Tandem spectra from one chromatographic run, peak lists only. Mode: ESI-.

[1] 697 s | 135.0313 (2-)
peak_mz: 65.0140,92.0253,135.0313
intensity: 95,3301,10000

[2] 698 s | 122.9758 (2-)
peak_mz: 64.9698,67.0297,79.9571,94.9808,122.9758
intensity: 283,119,5884,5264,10000

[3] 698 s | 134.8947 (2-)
peak_mz: 65.0140,92.0253,134.8947
intensity: 246,10000,4717

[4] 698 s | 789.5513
peak_mz: 78.9587,96.9696,152.9960,153.9993,281.2487,282.2520,283.2643,284.2677,419.2570,420.2610,437.2678,438.2704
intensity: 4719,779,8481,662,3140,2559,10000,7266,386,246,246,242

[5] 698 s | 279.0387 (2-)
peak_mz: 82.0295,110.0248,111.0200,130.0876,131.0907,140.0355,141.1037,142.1070,152.0355,153.0307,200.0566,243.0622
intensity: 432,5439,6055,237,289,1168,290,282,1781,1116,5586,10000

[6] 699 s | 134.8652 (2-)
peak_mz: 65.0140,92.0253,134.8655
intensity: 257,10000,2588

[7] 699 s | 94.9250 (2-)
peak_mz: 76.9696,79.9571,94.9250
intensity: 67,1547,10000

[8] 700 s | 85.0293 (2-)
peak_mz: 50.7642,55.6602,58.3179,60.7403,62.3973,67.4057,68.4819,69.2110,69.2240,69.3150,71.3266,72.6252,74.3800,82.7722,85.0293,92.4108
intensity: 51,57,52,58,68,60,73,60,59,70,53,64,63,67,10000,71

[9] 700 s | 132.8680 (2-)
peak_mz: 75.0084,132.8679
intensity: 91,10000

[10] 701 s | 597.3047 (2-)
peak_mz: 78.9587,96.9696,152.9960,241.0120,281.2486,315.0488,597.3049
intensity: 1171,384,6040,4456,10000,1747,700

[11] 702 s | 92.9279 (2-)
peak_mz: 92.9279,93.0345
intensity: 10000,527

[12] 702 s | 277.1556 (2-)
peak_mz: 91.0552,130.0874,141.1035,216.1394,277.1558
intensity: 4951,10000,6709,1315,8896

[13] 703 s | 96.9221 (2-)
peak_mz: 51.6576,56.3346,57.2802,68.5344,74.1064,78.9588,81.9528,86.2175,93.7032,96.9221,100.6308,104.5356
intensity: 60,63,60,61,70,2053,413,65,66,10000,70,63

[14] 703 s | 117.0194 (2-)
peak_mz: 59.0133,73.0291,99.0088,117.0194
intensity: 215,10000,955,3599

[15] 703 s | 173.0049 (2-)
peak_mz: 52.7881,59.0132,63.1578,69.3094,73.1307,74.7613,83.0498,85.1373,91.6327,97.0658,107.5780,111.0817,127.0515,127.1131,127.3016,129.0544,129.0923,131.0826,135.0314,140.6273,148.5939,154.9474,171.0792,193.9912
intensity: 352,1078,361,422,415,392,615,452,623,842,434,4819,509,529,432,973,1099,872,10000,416,525,9536,416,466

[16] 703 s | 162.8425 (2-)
peak_mz: 63.7483,64.9832,76.0124,85.1593,101.3689,117.0561,119.0503,124.5037,126.0611,131.9465,135.0450,136.3956,155.0735,162.8431,170.3723,172.2902,184.2545
intensity: 51,51,53,50,71,54,527,50,51,59,58,56,56,10000,57,56,65

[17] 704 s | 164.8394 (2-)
peak_mz: 93.0346,121.0296,164.8393
intensity: 92,290,10000

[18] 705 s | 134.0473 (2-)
peak_mz: 92.0253,107.0363,134.0473
intensity: 1211,640,10000

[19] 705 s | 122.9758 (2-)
peak_mz: 64.9698,67.0297,79.9571,94.9808,122.9758
intensity: 227,130,5781,5366,10000

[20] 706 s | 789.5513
peak_mz: 78.9588,96.9696,134.9854,152.9960,153.9993,281.2487,282.2520,283.2643,284.2677,419.2563,420.2601,437.2671,438.2713
intensity: 5142,844,202,8584,706,3591,2566,10000,7383,214,290,221,304

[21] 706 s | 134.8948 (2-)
peak_mz: 92.0253,134.8947
intensity: 10000,529

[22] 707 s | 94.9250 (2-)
peak_mz: 79.9571,91.6328,94.9250
intensity: 1722,65,10000

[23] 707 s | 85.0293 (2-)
peak_mz: 54.4387,55.4159,81.6133,81.8348,85.0293,89.1652,94.7589,100.3939
intensity: 61,51,73,72,10000,79,68,65

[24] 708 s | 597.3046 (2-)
peak_mz: 50.6764,78.9587,96.9695,152.9960,223.0013,241.0120,281.2486,315.0489,597.3047
intensity: 260,1136,282,6016,222,4995,10000,1696,674

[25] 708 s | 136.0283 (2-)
peak_mz: 65.0140,92.0253,93.0225,93.0287,136.0287
intensity: 260,3549,2416,9991,10000

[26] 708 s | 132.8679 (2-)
peak_mz: 132.8680,132.9003
intensity: 10000,525

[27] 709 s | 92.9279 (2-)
peak_mz: 92.9280,93.0345
intensity: 10000,508

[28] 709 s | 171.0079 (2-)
peak_mz: 92.0254,127.0766,135.0314
intensity: 316,1078,10000

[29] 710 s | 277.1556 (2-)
peak_mz: 91.0552,130.0874,141.1035,216.1395,258.9204,277.1558
intensity: 5415,10000,6807,1257,200,8228

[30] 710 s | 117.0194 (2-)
peak_mz: 73.0291,99.0088,99.9258,117.0194
intensity: 10000,1003,257,3391

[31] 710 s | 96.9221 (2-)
peak_mz: 61.4014,63.1797,64.3250,65.6395,66.4568,69.0342,76.2774,78.9588,79.9572,81.9529,91.6330,96.9221
intensity: 67,57,63,60,60,77,68,1866,76,352,658,10000

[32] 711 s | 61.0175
peak_mz: 61.0176
intensity: 10000

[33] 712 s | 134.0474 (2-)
peak_mz: 65.0140,92.0253,107.0364,134.0473
intensity: 73,2289,741,10000

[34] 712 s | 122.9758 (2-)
peak_mz: 59.0133,64.9698,79.9571,91.6335,94.9808,122.9758
intensity: 126,255,6187,183,5229,10000

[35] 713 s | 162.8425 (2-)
peak_mz: 55.3260,65.1907,66.0635,66.8296,76.4832,81.8329,83.9541,85.4813,91.1770,91.6331,119.0502,122.0027,162.8433
intensity: 51,61,51,53,55,56,57,52,56,291,566,65,10000

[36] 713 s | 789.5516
peak_mz: 78.9588,96.9696,152.9960,153.9993,171.0064,281.2487,282.2520,283.2643,284.2677,419.2566,420.2605,437.2668,438.2711
intensity: 5464,781,8779,679,244,3340,2734,10000,7700,270,225,318,244

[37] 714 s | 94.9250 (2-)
peak_mz: 79.9571,94.9250
intensity: 1881,10000

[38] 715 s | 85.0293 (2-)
peak_mz: 50.7081,54.6319,58.3715,62.3607,63.4791,73.1828,73.4621,81.5594,85.0293,90.5209,97.3859,100.6412
intensity: 55,61,63,67,55,57,57,78,10000,65,67,99

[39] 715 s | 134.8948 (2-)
peak_mz: 65.0140,92.0253,134.8947
intensity: 217,10000,668

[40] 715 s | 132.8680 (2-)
peak_mz: 132.8680,132.9002,133.0154,133.0508
intensity: 10000,626,52,111

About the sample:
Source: Mus musculus
Mass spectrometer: Thermo Exactive Plus Orbitrap
Genotype: wild type
Material: bone marrow-derived macrophages
Method: HILIC, negative mode
Time: 9 h
Treatment: cystine starvation plus LPS
Run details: chromatography: HILIC; XBridge BEH Amide (150 x 2.1mm, 2.5um)
Data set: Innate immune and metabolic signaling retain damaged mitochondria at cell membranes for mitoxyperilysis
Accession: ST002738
